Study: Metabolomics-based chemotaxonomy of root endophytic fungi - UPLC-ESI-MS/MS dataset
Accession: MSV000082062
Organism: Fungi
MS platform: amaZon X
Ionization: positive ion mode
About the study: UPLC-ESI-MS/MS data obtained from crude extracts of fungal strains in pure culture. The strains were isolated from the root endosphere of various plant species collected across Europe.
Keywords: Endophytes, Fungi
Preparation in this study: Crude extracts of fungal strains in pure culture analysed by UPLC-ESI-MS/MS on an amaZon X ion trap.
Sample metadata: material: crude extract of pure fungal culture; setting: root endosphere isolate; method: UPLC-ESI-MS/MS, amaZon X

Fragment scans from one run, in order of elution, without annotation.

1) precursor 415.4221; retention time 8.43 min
117.078 3
119.127 100
120.095 8
127.093 6
133.072 18
145.020 4
151.146 3
247.044 5
251.090 3
259.086 5
277.021 14
279.104 9
295.046 36
397.134 16

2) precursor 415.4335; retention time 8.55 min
119.122 100
120.140 13
127.028 6
133.101 19
151.113 4
246.833 4
247.028 5
277.061 10
279.125 8
294.723 4
295.072 52
296.028 4
296.984 4
397.168 15

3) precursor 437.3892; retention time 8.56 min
265.137 9
267.136 22
284.181 34
285.187 10
303.056 100
304.152 20
348.348 6
375.215 7
377.037 8
377.255 21
407.148 17
418.232 12
419.178 37
421.184 10

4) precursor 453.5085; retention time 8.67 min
240.198 29
241.121 18
283.140 15
323.032 13
365.053 20
391.121 25
407.166 13
409.097 12
417.167 23
419.197 29
435.213 100
436.151 45
437.204 71
444.256 15

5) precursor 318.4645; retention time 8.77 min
265.218 4
270.239 5
282.276 51
283.278 12
300.265 100
301.268 16

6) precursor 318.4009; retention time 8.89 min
264.218 4
265.267 5
271.082 3
282.276 54
283.293 7
299.199 16
300.277 100
301.265 6

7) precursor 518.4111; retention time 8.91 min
184.055 100
185.054 6
500.283 95
501.230 28

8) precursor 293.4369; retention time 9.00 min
121.112 11
133.076 12
145.141 18
151.114 18
159.124 21
165.089 12
177.153 19
223.047 25
237.173 16
257.163 14
260.146 11
264.243 12
275.160 100
276.234 29

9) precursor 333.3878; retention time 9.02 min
163.098 28
172.147 27
233.052 100
236.022 22
247.949 21
256.085 17
296.101 26
305.120 34
313.147 17
315.038 91
315.292 78
316.088 22
316.299 15
324.745 25

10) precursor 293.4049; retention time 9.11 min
123.059 17
125.106 13
133.077 13
135.103 16
177.209 15
207.109 14
239.119 19
257.136 16
259.216 19
260.215 18
274.139 20
275.126 100
276.230 24
277.137 48

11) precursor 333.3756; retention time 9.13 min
185.014 39
190.979 58
191.991 54
194.132 45
202.967 35
203.187 33
207.053 50
215.959 38
218.053 38
234.948 34
290.058 35
296.280 69
314.183 89
315.257 100

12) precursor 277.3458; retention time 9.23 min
121.060 30
135.136 67
149.120 49
159.128 22
161.140 26
163.160 22
193.129 23
195.095 28
207.141 51
217.220 35
221.130 31
235.141 23
241.168 70
259.131 100
